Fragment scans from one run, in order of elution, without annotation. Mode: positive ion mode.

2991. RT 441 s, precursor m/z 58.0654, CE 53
56.1164 100
55.6011 77

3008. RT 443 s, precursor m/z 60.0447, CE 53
60.0811 100
60.0447 25

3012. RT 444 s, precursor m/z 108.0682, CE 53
62.9998 100
104.9337 32
63.9342 23

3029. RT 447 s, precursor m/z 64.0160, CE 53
64.0183 100
58.4860 47

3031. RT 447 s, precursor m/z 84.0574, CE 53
56.0501 100
53.0028 51

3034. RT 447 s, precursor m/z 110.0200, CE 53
69.0449 100
90.9683 29
80.1123 29
56.0111 25

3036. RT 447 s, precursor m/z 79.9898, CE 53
52.0186 100
68.6114 74
69.4849 69

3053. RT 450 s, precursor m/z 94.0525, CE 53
52.0186 100
94.0527 60
55.3955 50

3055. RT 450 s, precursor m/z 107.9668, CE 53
92.0027 100
63.0000 49
56.0299 12

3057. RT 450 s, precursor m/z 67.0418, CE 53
59.1818 100
56.4854 86

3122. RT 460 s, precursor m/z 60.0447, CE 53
52.6352 100
51.3100 97

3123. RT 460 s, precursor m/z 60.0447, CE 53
52.2242 100
50.3304 99
58.4849 95
52.1476 92
54.4265 92
57.5293 90
51.8853 79
51.8820 79
56.5535 78
55.0093 77

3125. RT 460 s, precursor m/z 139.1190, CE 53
92.1103 100
121.0397 89
93.0450 51
98.0601 43

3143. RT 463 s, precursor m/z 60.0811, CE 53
60.0811 100
60.0447 20

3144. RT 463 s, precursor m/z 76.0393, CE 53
58.0655 100
70.1577 16

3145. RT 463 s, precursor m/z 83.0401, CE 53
56.9468 100
61.1549 96
77.2011 93
62.0521 77

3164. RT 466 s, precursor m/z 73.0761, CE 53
56.0499 100
73.0761 38

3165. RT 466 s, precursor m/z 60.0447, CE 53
60.0811 100
60.0447 19

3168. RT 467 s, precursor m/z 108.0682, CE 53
62.9999 100
92.0032 48
67.9858 47
59.9985 37
59.9699 37

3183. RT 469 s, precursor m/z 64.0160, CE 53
64.0184 100

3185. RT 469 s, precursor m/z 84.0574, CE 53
56.0498 100
53.0026 92

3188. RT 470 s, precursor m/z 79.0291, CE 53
52.0186 100
79.0290 12

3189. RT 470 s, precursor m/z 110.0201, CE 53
69.0450 100
99.4569 23
51.7094 22
66.7249 21
57.7652 20
103.4364 20
72.6711 19

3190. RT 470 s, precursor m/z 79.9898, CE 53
73.2017 100
73.2057 91
72.1252 89
53.9002 85
50.8601 85

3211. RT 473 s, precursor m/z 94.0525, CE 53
52.0186 100
94.0526 65
87.0130 62
75.9934 50
64.0887 47

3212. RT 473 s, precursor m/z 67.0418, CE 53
63.7209 100
62.7248 99
51.2001 91

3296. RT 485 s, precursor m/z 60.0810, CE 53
60.0811 100
60.0447 17

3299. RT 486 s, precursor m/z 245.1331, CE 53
245.1332 100
199.1003 66
181.0901 39
108.0654 20
137.0683 18
95.0621 14
110.0812 10
196.8916 8
136.0606 8

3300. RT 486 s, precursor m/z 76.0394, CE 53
58.0655 100
69.3856 20
68.0203 20
67.5192 18
64.5333 17
54.3845 16
52.5069 16
59.6588 16

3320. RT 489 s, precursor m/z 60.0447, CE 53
60.0811 100
60.0447 15

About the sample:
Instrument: Thermo Q Exactive Orbitrap
Sample: run type: blank
Study: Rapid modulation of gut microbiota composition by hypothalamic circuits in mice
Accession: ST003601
